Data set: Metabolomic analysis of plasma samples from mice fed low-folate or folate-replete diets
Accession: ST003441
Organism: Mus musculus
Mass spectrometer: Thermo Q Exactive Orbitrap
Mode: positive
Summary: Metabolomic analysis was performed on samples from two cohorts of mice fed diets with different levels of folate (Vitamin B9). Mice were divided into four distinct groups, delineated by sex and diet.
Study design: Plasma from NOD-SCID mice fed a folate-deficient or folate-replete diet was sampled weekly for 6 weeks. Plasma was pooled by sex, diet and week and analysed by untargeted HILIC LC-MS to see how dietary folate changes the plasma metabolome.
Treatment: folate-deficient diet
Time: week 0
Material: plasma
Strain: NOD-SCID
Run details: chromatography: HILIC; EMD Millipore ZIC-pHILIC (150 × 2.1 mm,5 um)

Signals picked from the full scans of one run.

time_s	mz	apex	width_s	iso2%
109	293.230	1.9e6	20	-
111	252.232	2.3e7	15	-
111	253.143	3.3e6	8	-
111	163.075	2.8e6	11	-
111	293.211	2.7e6	17	-
111	502.293	2.0e6	18	-
111	311.221	1.7e6	20	-
112	191.164	8.3e7	9	-
112	316.284	2.4e7	17	-
112	115.112	2.1e7	9	-
112	312.253	1.9e7	20	4
112	310.237	1.6e7	17	-
112	279.232	1.1e7	20	-
112	545.343	9.5e6	22	-
112	277.216	5.3e6	20	-
112	228.196	4.8e6	17	-
112	173.154	4.6e6	9	-
112	156.138	3.9e6	13	-
112	235.205	3.7e6	15	-
112	290.211	3.1e6	24	-
112	282.242	3.0e6	16	-
112	208.191	2.6e6	9	-
112	372.274	2.0e6	13	-
112	100.076	1.7e6	10	-
113	328.248	1.1e7	16	-
113	307.238	5.5e6	17	-
113	330.227	3.5e6	11	-
114	270.242	1.0e7	21	-
114	542.324	7.3e6	20	-
114	306.206	3.7e6	20	-
114	240.232	2.4e6	16	-
114	286.237	2.3e6	16	-
114	526.292	2.1e6	20	-
114	228.232	1.9e6	15	-
115	496.339	2.3e8	21	4
115	520.339	2.0e8	21	-
115	524.371	8.1e7	24	5
115	522.356	3.9e7	22	-
115	544.340	3.2e7	21	-
115	330.263	1.1e7	16	-
115	268.227	1.1e7	17	-
115	308.222	1.0e7	23	-
115	292.227	9.7e6	21	-
115	546.356	9.2e6	23	-
115	342.227	6.4e6	18	-
115	326.232	6.3e6	20	-
115	226.216	5.6e6	11	-
115	237.148	5.2e6	10	-
115	316.211	5.0e6	13	-
115	358.222	4.5e6	13	-
115	510.355	3.9e6	22	-
115	518.323	3.4e6	21	-
115	482.324	3.4e6	21	-
115	266.211	2.8e6	17	-
115	214.180	2.3e6	10	-
115	327.264	2.0e6	13	-
115	284.258	2.0e6	18	-
115	251.200	2.0e6	20	-
116	332.279	1.1e7	15	-
116	494.324	5.2e6	20	-
116	224.201	4.8e6	14	-
116	324.216	4.2e6	22	-
116	288.253	3.9e6	13	-
116	360.237	3.2e6	22	-
116	149.060	3.2e6	8	-
116	454.292	2.9e6	18	-
116	478.292	2.9e6	20	-
116	200.164	2.4e6	10	-
116	254.211	2.4e6	9	-
116	314.232	2.3e6	9	-
116	340.211	1.8e6	25	-
117	226.144	5.7e6	9	-
117	313.248	3.6e6	13	-
117	250.216	2.4e6	13	-
117	358.258	1.9e6	20	-
117	255.159	1.9e6	9	-
119	299.232	4.9e6	10	-
119	124.112	2.7e6	9	-
119	296.222	1.8e6	15	-
119	302.232	1.5e6	13	-
120	186.149	1.2e7	8	-
120	240.196	3.5e6	14	-
120	123.117	3.1e6	10	-
120	169.122	3.0e6	7	-
120	169.133	1.8e6	8	-
120	195.138	1.6e6	21	-
120	187.133	1.6e6	7	-
121	282.206	2.8e6	14	-
121	432.280	2.0e6	8	-
121	304.248	1.9e6	12	-
122	149.117	1.8e7	7	-
122	172.133	1.3e7	9	-
122	346.258	4.7e6	16	-
122	155.107	3.5e6	12	-
122	131.107	2.9e6	6	-
122	348.274	2.7e6	15	-
122	285.217	2.6e6	9	-
122	212.128	2.4e6	8	-
122	300.216	2.4e6	8	-
122	401.264	1.9e6	9	-
123	109.101	4.0e6	9	-
123	155.118	3.4e6	6	-
123	357.238	2.7e6	15	-
123	258.170	2.1e6	14	-
123	362.253	1.8e6	18	-
124	226.180	4.6e7	7	-
124	244.191	1.6e7	7	-
124	244.154	8.6e6	7	-
124	388.253	4.3e6	8	-
124	198.185	3.3e6	8	-
124	180.175	2.4e6	7	-
124	318.191	1.9e6	7	-
125	387.248	4.9e6	8	-
125	218.175	1.9e6	9	-
127	135.102	3.9e8	7	1
127	73.065	3.4e7	8	-
127	117.091	2.3e7	8	-
127	114.091	2.1e7	7	-
127	344.227	9.4e6	7	-
127	327.201	3.2e6	7	-
127	516.299	3.0e6	8	-
127	188.164	2.3e6	8	-
127	498.288	1.9e6	8	-
127	288.180	1.6e6	16	-
128	89.060	5.1e7	7	-
128	130.086	1.2e7	7	-
128	152.128	1.2e7	7	-
128	533.325	5.9e6	8	-
128	158.117	4.0e6	7	-
128	312.218	3.9e6	6	-
128	141.102	2.7e6	6	-
128	480.278	2.6e6	9	-
128	95.085	2.2e6	25	-
129	283.175	4.2e7	6	2
129	300.201	3.6e7	7	3
129	212.164	2.1e7	6	-
129	373.233	7.9e6	7	-
129	230.139	6.9e6	10	-
129	230.175	5.3e6	6	-
129	185.117	2.8e6	7	-
129	215.175	2.7e6	7	-
129	556.395	1.8e6	6	-
129	166.159	1.6e6	6	-
130	302.196	3.8e8	6	2
130	239.149	1.4e8	6	1
130	256.175	2.1e7	6	-
130	341.243	1.3e7	6	-
130	248.222	1.1e7	9	-
130	242.138	9.6e6	6	-
130	346.222	7.7e6	7	-
130	267.134	3.6e6	5	-
130	246.170	3.5e6	6	-
130	542.380	3.5e6	6	-
130	210.149	3.2e6	8	-
130	313.212	2.8e6	28	-
130	184.170	2.7e6	8	-
130	355.258	2.6e6	8	-
130	240.159	2.6e6	6	-
130	174.149	2.5e6	7	-
130	102.091	2.4e6	5	-
130	343.222	2.2e6	8	-
130	224.128	2.2e6	7	-
130	274.165	2.2e6	8	-
130	182.154	2.1e6	22	-
130	254.175	1.6e6	9	-
130	376.233	1.6e6	9	-
130	167.107	1.6e6	62	-
130	272.185	1.5e6	10	-
131	198.149	7.2e7	5	-
131	226.144	1.8e7	8	-
131	216.159	1.8e7	5	-
131	170.154	1.1e7	5	-
131	152.143	1.0e7	5	-
131	168.138	1.0e7	7	-
131	196.133	8.7e6	6	-
131	528.364	8.2e6	6	-
131	327.227	8.1e6	7	-
131	133.086	6.3e6	8	-
131	135.117	5.1e6	6	-
131	245.138	4.2e6	6	-
131	153.127	4.1e6	6	-
131	359.217	4.1e6	5	-
131	180.138	3.5e6	5	-
131	201.160	3.4e6	8	-
131	260.149	3.3e6	15	-
131	209.117	3.1e6	7	-
131	177.112	3.1e6	16	-
131	214.144	3.0e6	7	-
131	133.101	3.0e6	8	-
131	151.112	2.7e6	6	-
131	181.122	2.6e6	8	-
131	227.128	2.6e6	8	-
131	222.058	2.4e6	5	-
131	188.128	2.1e6	14	-
131	163.112	1.9e6	7	-
132	514.348	5.8e6	9	-
132	402.211	3.4e6	6	-
132	191.107	1.9e6	7	-
135	125.096	3.7e6	12	-
135	120.081	1.7e6	24	-
